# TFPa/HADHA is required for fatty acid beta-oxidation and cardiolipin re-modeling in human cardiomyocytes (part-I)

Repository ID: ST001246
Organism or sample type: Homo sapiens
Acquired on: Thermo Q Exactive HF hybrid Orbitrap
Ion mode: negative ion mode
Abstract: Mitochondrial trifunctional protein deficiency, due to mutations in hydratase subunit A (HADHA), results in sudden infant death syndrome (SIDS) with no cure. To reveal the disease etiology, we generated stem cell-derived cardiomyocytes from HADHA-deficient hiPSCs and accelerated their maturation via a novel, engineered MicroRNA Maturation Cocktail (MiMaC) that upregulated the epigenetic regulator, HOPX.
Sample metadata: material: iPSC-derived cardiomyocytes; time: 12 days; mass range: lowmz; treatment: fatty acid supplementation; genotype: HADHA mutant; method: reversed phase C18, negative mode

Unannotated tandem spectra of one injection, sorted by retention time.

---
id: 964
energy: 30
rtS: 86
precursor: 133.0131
mz_values: [70.9032, 71.0126, 72.9920, 115.0023, 124.1171, 133.0133]
intensity_values: [637, 3623, 829, 9999, 716, 3352]

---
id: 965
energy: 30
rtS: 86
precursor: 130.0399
mz_values: [89.0131, 104.0905, 130.0402]
intensity_values: [1600, 776, 9999]

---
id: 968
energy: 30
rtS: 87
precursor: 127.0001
mz_values: [74.8125, 100.6220, 111.1721]
intensity_values: [8014, 8905, 9999]

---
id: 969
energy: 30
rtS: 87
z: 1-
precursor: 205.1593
mz_values: [74.0856, 89.9240, 146.9781, 162.8923, 205.1593]
intensity_values: [64, 64, 64, 121, 9999]

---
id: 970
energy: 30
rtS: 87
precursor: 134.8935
mz_values: [90.1496, 120.8117, 121.1985, 134.8936]
intensity_values: [131, 167, 161, 9999]

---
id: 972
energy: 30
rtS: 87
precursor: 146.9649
mz_values: [100.8675]
intensity_values: [9999]

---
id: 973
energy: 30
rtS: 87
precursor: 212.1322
mz_values: [92.0493, 134.0270, 136.0427, 141.0004, 146.0965, 148.1121, 156.0115, 212.1329]
intensity_values: [2731, 554, 2118, 3378, 4935, 9999, 1856, 520]

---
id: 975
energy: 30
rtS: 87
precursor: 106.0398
mz_values: [82.6250, 85.0238, 106.0399]
intensity_values: [227, 246, 9999]

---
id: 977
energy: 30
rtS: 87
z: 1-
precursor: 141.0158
mz_values: [75.2054, 141.0193]
intensity_values: [4248, 9999]

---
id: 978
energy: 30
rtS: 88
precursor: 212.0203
mz_values: [92.0493, 136.0426, 141.0006, 146.0965, 148.1121, 156.0113]
intensity_values: [2792, 2163, 3117, 4971, 9999, 2129]

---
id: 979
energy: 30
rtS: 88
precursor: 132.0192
mz_values: [77.0132, 88.0391, 91.0289, 115.0025]
intensity_values: [6227, 9999, 3605, 2490]

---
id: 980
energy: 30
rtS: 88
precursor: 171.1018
mz_values: [78.9577, 80.9120, 89.0230, 91.0285, 99.9247, 127.1123, 130.0393, 144.0190, 144.0555, 171.1018]
intensity_values: [3093, 173, 179, 192, 288, 522, 170, 749, 311, 9999]

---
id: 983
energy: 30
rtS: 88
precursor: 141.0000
mz_values: [96.7413, 114.0086, 116.6527, 120.7592]
intensity_values: [8255, 9999, 7809, 7725]

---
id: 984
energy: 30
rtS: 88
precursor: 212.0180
mz_values: [92.0492, 134.0271, 136.0427, 141.0004, 146.0965, 148.1121, 156.0115]
intensity_values: [2703, 642, 1982, 2769, 4710, 9999, 1844]

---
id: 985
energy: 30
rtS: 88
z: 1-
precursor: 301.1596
mz_values: [75.2883, 268.1199, 286.1371, 301.1599]
intensity_values: [104, 53, 208, 9999]

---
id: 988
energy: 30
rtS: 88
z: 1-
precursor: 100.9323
mz_values: [92.7370, 100.9323]
intensity_values: [171, 9999]

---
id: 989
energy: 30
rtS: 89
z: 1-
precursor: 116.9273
mz_values: [90.0084, 99.9245, 116.9271]
intensity_values: [277, 2298, 9999]

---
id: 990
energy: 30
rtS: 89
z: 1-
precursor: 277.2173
mz_values: [75.9206, 190.0022, 233.2278, 277.2174]
intensity_values: [99, 99, 152, 9999]

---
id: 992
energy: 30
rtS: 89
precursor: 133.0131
mz_values: [71.0126, 115.0027, 133.0132]
intensity_values: [6078, 9999, 2140]

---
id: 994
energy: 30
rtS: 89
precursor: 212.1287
mz_values: [92.0493, 134.0269, 136.0428, 141.0005, 146.0966, 148.1122, 156.0115]
intensity_values: [2797, 544, 2229, 2869, 4414, 9999, 2389]

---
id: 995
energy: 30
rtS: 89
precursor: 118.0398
mz_values: [77.0721, 91.0289, 100.9246, 118.0398]
intensity_values: [908, 5196, 4505, 9999]

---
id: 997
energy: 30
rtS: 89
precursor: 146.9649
mz_values: [74.3946, 111.9764]
intensity_values: [9389, 9999]

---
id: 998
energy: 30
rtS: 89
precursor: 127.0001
mz_values: [126.9037]
intensity_values: [9999]

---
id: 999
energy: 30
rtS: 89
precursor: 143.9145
mz_values: [99.9245, 129.0318, 143.9140]
intensity_values: [9999, 402, 1169]

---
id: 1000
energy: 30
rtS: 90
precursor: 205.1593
mz_values: [86.0675, 117.8481, 157.1967, 160.1683, 161.0308, 162.8926, 205.1593]
intensity_values: [96, 82, 87, 81, 92, 95, 9999]

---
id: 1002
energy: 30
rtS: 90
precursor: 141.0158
mz_values: [73.5930, 120.4467, 141.0195]
intensity_values: [2622, 2422, 9999]

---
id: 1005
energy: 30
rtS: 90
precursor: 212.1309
mz_values: [92.0494, 136.0428, 141.0004, 146.0965, 148.1122, 156.0116, 212.1347]
intensity_values: [3227, 2174, 3109, 4478, 9999, 1956, 790]

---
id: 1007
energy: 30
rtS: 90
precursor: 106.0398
mz_values: [96.8491, 106.0399]
intensity_values: [223, 9999]

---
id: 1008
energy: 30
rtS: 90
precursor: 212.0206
mz_values: [92.0493, 136.0426, 141.0006, 146.0965, 148.1122, 156.0114]
intensity_values: [2913, 1959, 2751, 4448, 9999, 1910]

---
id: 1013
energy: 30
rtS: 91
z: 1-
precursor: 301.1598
mz_values: [97.9353, 218.5589, 301.1600]
intensity_values: [59, 113, 9999]

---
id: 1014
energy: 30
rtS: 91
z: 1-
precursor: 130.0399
mz_values: [89.0133, 130.0402]
intensity_values: [4338, 9999]

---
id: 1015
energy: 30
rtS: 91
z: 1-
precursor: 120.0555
mz_values: [120.0192, 120.0555]
intensity_values: [1533, 9999]

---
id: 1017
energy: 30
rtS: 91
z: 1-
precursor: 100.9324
mz_values: [79.0407, 97.9913, 100.9323]
intensity_values: [156, 179, 9999]

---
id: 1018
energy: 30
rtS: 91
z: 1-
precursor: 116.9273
mz_values: [73.0277, 88.9024, 90.0082, 99.9246, 116.9271]
intensity_values: [77, 57, 241, 2159, 9999]

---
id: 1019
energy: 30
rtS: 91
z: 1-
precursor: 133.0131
mz_values: [71.0125, 115.0025, 133.0136]
intensity_values: [3174, 9999, 1209]

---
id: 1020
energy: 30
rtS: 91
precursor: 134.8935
mz_values: [99.9242, 118.8972, 125.9574, 134.8936]
intensity_values: [129, 110, 102, 9999]

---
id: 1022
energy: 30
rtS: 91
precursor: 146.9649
mz_values: [74.0863, 74.1070, 76.9707, 88.0524, 90.8874, 94.9068, 97.0365, 127.0781, 135.1682, 137.0281]
intensity_values: [8535, 9415, 9284, 9027, 8841, 9278, 9999, 9060, 9480, 8896]

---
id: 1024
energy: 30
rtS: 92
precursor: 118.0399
mz_values: [74.9828, 91.0288, 100.9248, 118.0398]
intensity_values: [934, 5988, 3117, 9999]

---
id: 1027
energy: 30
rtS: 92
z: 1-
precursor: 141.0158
mz_values: [74.9844, 114.0078]
intensity_values: [8586, 9999]

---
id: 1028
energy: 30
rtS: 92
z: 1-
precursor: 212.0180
mz_values: [92.0493, 134.0268, 136.0426, 141.0004, 146.0964, 148.1122, 156.0116, 212.0152]
intensity_values: [2705, 549, 2301, 2772, 3949, 9999, 1910, 610]

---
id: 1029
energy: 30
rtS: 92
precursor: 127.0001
mz_values: [72.9589, 80.2269, 86.4684, 99.7966, 104.1305, 110.3445]
intensity_values: [8466, 8977, 9999, 8350, 9493, 7762]

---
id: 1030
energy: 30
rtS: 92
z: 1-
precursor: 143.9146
mz_values: [99.9246, 143.9146]
intensity_values: [9999, 640]

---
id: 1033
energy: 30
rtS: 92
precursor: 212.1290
mz_values: [92.0494, 134.0270, 136.0426, 141.0005, 146.0965, 148.1122, 156.0116]
intensity_values: [3013, 526, 2427, 3352, 4816, 9999, 2054]

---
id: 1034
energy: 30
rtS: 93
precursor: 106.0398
mz_values: [73.8737, 81.4366, 106.0399]
intensity_values: [237, 341, 9999]

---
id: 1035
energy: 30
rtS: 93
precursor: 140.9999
mz_values: [89.0431, 114.0080]
intensity_values: [6864, 9999]

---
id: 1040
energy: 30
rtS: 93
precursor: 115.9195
mz_values: [89.0132, 106.2243, 115.9195]
intensity_values: [9303, 1333, 9999]

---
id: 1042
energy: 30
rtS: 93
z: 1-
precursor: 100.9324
mz_values: [99.9246, 100.9323]
intensity_values: [7743, 9999]

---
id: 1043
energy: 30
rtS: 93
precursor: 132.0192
mz_values: [77.0131, 88.0391, 91.0291]
intensity_values: [8979, 9999, 5668]

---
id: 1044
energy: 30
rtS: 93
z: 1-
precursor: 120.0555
mz_values: [73.9697, 96.3050, 102.5972, 120.0556]
intensity_values: [405, 437, 424, 9999]

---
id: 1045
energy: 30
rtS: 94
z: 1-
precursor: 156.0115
mz_values: [74.0753, 78.9718, 79.9796, 92.0493, 138.1671, 149.9879, 156.0115]
intensity_values: [109, 128, 188, 3703, 115, 135, 9999]

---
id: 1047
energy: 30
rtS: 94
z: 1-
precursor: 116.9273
mz_values: [90.0084, 99.9245, 116.9272]
intensity_values: [234, 2154, 9999]

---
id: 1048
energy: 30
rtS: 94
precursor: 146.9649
mz_values: [70.9550, 79.1336]
intensity_values: [9979, 9999]

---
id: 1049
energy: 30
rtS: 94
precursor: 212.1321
mz_values: [92.0493, 136.0428, 141.0005, 146.0965, 148.1122, 156.0113]
intensity_values: [2908, 2084, 3323, 5063, 9999, 1997]

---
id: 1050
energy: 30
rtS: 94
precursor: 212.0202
mz_values: [92.0493, 136.0428, 141.0004, 146.0965, 148.1122, 156.0116]
intensity_values: [2530, 1829, 2882, 3879, 9999, 1955]

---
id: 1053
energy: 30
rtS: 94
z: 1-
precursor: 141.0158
mz_values: [123.6960, 141.0192]
intensity_values: [2335, 9999]

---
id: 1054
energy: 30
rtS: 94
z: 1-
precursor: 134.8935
mz_values: [134.8642, 134.8936]
intensity_values: [583, 9999]

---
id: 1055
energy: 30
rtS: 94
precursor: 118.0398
mz_values: [91.0288, 100.9249, 118.0398]
intensity_values: [4148, 2791, 9999]

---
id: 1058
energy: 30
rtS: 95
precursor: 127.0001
mz_values: [80.8752, 101.3617]
intensity_values: [9999, 8714]

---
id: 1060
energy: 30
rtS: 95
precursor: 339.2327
mz_values: [90.0421, 174.9917, 339.2352]
intensity_values: [91, 229, 9999]

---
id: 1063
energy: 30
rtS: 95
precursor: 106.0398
mz_values: [73.5808, 79.6180, 106.0399]
intensity_values: [220, 217, 9999]

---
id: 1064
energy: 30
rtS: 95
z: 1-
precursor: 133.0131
mz_values: [71.0126, 115.0025, 127.0691, 133.0132]
intensity_values: [2193, 9999, 936, 2223]

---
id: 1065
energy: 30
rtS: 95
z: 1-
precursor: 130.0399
mz_values: [80.3879, 89.0133, 105.5802, 118.7393, 124.3785, 127.3281, 130.0399]
intensity_values: [882, 3779, 1069, 1086, 931, 1012, 9999]

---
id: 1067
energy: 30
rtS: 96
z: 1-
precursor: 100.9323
mz_values: [89.5615, 100.9324]
intensity_values: [127, 9999]

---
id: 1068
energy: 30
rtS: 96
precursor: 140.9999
mz_values: [73.5240, 114.0095, 118.7082]
intensity_values: [9879, 9999, 7751]

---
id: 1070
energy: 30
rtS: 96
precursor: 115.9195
mz_values: [89.0133, 99.9243, 115.9199]
intensity_values: [9999, 1702, 9791]

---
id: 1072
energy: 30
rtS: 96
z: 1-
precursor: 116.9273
mz_values: [90.0084, 99.9246, 116.9272]
intensity_values: [173, 2208, 9999]

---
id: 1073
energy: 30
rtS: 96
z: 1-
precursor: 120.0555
mz_values: [79.0286, 120.0555]
intensity_values: [578, 9999]

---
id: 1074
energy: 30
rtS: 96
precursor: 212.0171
mz_values: [92.0493, 136.0427, 141.0005, 146.0966, 148.1122, 156.0116, 212.0150]
intensity_values: [2503, 2401, 2812, 4595, 9999, 1994, 550]

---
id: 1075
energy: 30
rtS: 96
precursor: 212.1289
mz_values: [92.0493, 134.0271, 136.0428, 141.0004, 146.0966, 148.1123, 156.0115]
intensity_values: [2951, 557, 2134, 2898, 4461, 9999, 1778]

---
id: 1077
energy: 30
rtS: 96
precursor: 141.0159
mz_values: [92.6687, 95.4206, 98.7130, 104.2425, 141.0191]
intensity_values: [2013, 1881, 1700, 1932, 9999]

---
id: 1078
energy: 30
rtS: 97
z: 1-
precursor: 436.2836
mz_values: [78.9577, 84.0399, 109.0682, 115.0049, 140.0107, 152.9950, 196.0375, 239.2381, 375.2311, 436.2839]
intensity_values: [3098, 75, 82, 75, 2080, 321, 4336, 2142, 529, 9999]

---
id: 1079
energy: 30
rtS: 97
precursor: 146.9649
mz_values: [96.2427, 96.6644, 108.9013]
intensity_values: [9135, 9999, 9398]

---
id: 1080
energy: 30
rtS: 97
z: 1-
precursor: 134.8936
mz_values: [87.5970, 99.9241, 120.7220, 134.8936]
intensity_values: [105, 152, 106, 9999]

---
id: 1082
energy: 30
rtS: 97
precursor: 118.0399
mz_values: [76.8956, 91.0289, 97.8757, 100.9244, 118.0398]
intensity_values: [725, 5818, 813, 4956, 9999]

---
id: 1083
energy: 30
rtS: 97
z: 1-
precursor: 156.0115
mz_values: [77.0133, 79.9799, 92.0494, 95.9430, 101.0133, 129.0448, 156.0115]
intensity_values: [111, 204, 3903, 131, 133, 456, 9999]

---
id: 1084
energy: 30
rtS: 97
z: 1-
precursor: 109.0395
mz_values: [82.0285, 94.9416, 109.0393]
intensity_values: [2326, 1055, 9999]

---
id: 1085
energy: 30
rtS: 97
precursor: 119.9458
mz_values: [90.9507, 94.0166]
intensity_values: [8922, 9999]

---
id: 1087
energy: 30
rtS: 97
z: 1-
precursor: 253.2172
mz_values: [253.1557, 253.2173, 253.2667, 253.2812]
intensity_values: [56, 9999, 63, 86]

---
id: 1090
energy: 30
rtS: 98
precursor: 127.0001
mz_values: [75.2011, 95.2283, 97.8406, 107.5566, 119.7595]
intensity_values: [8679, 9510, 9379, 9123, 9999]

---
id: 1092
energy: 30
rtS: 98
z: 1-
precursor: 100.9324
mz_values: [70.4127, 74.5291, 100.9323]
intensity_values: [149, 180, 9999]

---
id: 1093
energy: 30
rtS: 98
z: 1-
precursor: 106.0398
mz_values: [71.7015, 87.4563, 88.2731, 90.0080, 106.0398]
intensity_values: [234, 211, 265, 306, 9999]

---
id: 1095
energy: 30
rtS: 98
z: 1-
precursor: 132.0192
mz_values: [77.0132, 88.0392, 91.0293, 115.0021]
intensity_values: [9999, 9071, 3835, 2619]

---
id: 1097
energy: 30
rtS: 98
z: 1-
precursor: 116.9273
mz_values: [90.0086, 99.9246, 116.9271]
intensity_values: [142, 2369, 9999]

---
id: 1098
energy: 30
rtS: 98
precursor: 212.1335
mz_values: [92.0493, 134.0273, 136.0427, 141.0006, 146.0966, 148.1121, 156.0116]
intensity_values: [2574, 597, 1845, 2661, 4679, 9999, 1916]

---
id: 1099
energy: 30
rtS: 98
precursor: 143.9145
mz_values: [99.9246, 143.9145]
intensity_values: [9999, 1463]

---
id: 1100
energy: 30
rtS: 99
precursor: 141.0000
mz_values: [75.8888, 114.0091]
intensity_values: [7115, 9999]

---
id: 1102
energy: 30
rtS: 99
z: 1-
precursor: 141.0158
mz_values: [74.8791, 104.1295, 141.0193]
intensity_values: [2218, 2325, 9999]

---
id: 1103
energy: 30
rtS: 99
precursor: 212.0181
mz_values: [92.0493, 136.0426, 141.0004, 146.0965, 148.1122, 156.0118]
intensity_values: [2963, 2119, 3220, 4902, 9999, 2329]

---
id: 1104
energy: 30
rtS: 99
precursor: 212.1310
mz_values: [92.0493, 136.0427, 141.0005, 146.0966, 148.1122, 156.0115]
intensity_values: [2946, 2019, 3713, 5366, 9999, 2072]

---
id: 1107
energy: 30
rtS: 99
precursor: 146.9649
mz_values: [80.7016, 84.5760, 100.6809, 139.6012]
intensity_values: [8700, 8144, 9999, 8027]

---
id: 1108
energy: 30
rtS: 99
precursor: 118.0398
mz_values: [75.0425, 91.0290, 100.9245, 118.0401]
intensity_values: [974, 4473, 1074, 9999]

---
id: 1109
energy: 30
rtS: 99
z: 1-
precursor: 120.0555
mz_values: [87.6813, 91.0157, 109.2510, 120.0556]
intensity_values: [547, 525, 520, 9999]

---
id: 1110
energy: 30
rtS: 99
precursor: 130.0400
mz_values: [74.3389, 89.0135, 130.0402]
intensity_values: [785, 3733, 9999]

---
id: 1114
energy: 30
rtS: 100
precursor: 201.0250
mz_values: [77.9771, 138.9394, 157.0349, 159.0142, 167.2065, 177.0078, 201.0247]
intensity_values: [667, 643, 2379, 2390, 612, 689, 9999]

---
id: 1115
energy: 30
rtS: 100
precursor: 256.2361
mz_values: [115.9497, 130.1414, 161.1942, 184.0429, 256.2365]
intensity_values: [120, 130, 154, 698, 9999]

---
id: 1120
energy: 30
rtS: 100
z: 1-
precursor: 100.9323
mz_values: [77.0784, 100.9323]
intensity_values: [226, 9999]

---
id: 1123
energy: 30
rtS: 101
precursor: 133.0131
mz_values: [71.0126, 75.9147, 97.1162, 115.0027, 133.0133]
intensity_values: [3613, 703, 763, 9999, 3427]

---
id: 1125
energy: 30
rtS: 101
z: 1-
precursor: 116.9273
mz_values: [90.0085, 99.9246, 103.9255, 116.9271]
intensity_values: [377, 2331, 88, 9999]

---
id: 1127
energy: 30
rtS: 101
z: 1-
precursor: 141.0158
mz_values: [141.0193, 141.0448]
intensity_values: [9999, 3005]

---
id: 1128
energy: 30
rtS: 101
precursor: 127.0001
mz_values: [95.6720]
intensity_values: [9999]

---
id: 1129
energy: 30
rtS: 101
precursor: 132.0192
mz_values: [77.0133, 88.0392, 91.0293, 93.1287, 105.0447]
intensity_values: [3020, 9999, 7880, 1926, 1791]

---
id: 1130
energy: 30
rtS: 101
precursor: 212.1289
mz_values: [92.0493, 134.0273, 136.0428, 141.0004, 146.0966, 148.1122, 156.0114]
intensity_values: [2613, 541, 2159, 3071, 4461, 9999, 2190]

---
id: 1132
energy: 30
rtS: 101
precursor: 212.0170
mz_values: [92.0493, 136.0426, 141.0004, 146.0964, 148.1121, 156.0115]
intensity_values: [3137, 2197, 3044, 4529, 9999, 1959]

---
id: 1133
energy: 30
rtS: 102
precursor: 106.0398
mz_values: [89.7458, 106.0399]
intensity_values: [251, 9999]

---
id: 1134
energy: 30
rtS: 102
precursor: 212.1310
mz_values: [92.0492, 134.0269, 136.0427, 141.0005, 146.0966, 148.1122, 156.0116]
intensity_values: [2652, 572, 2134, 3013, 4659, 9999, 1819]

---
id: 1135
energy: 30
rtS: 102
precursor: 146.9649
mz_values: [70.0807, 91.0190, 100.6980]
intensity_values: [9257, 8495, 9999]

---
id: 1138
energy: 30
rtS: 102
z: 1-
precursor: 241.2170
mz_values: [110.9466, 129.1666, 241.2173]
intensity_values: [72, 82, 9999]

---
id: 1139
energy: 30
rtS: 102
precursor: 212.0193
mz_values: [92.0494, 134.0270, 136.0426, 141.0005, 146.0965, 148.1122, 156.0115]
intensity_values: [2817, 623, 2184, 2337, 4372, 9999, 2243]

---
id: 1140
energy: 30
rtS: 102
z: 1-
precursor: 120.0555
mz_values: [79.0290, 92.4978, 98.8089, 100.7312, 112.5617, 120.0555]
intensity_values: [570, 431, 459, 434, 425, 9999]

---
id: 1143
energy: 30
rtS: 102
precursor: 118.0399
mz_values: [75.9404, 88.9904, 91.0287, 100.9249, 118.0400]
intensity_values: [868, 797, 6310, 3754, 9999]

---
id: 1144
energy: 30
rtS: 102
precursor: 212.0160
mz_values: [92.0493, 136.0425, 141.0005, 146.0965, 148.1122, 156.0115]
intensity_values: [3069, 2477, 3036, 4460, 9999, 2199]

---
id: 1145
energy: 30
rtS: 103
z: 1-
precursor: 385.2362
mz_values: [259.2447, 279.0035, 303.2030, 303.2331, 385.2364]
intensity_values: [837, 104, 161, 9999, 2324]

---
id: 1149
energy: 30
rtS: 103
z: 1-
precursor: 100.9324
mz_values: [99.9246, 100.9323, 100.9665]
intensity_values: [7914, 9999, 182]

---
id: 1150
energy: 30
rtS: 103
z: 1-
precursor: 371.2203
mz_values: [259.2429, 283.2658, 303.2333, 333.2322, 371.2208]
intensity_values: [724, 252, 9999, 190, 2798]

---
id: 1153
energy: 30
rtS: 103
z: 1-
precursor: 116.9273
mz_values: [90.0083, 99.9246, 116.9272]
intensity_values: [214, 2126, 9999]

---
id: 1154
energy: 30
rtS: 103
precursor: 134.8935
mz_values: [114.4900, 134.8935]
intensity_values: [153, 9999]

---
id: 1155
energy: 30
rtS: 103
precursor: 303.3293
mz_values: [83.0488, 205.1956, 231.2116, 259.2433, 285.2226]
intensity_values: [968, 2181, 906, 9999, 1044]

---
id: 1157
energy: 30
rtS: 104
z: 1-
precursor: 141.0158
mz_values: [74.1023, 100.9860]
intensity_values: [9999, 9999]
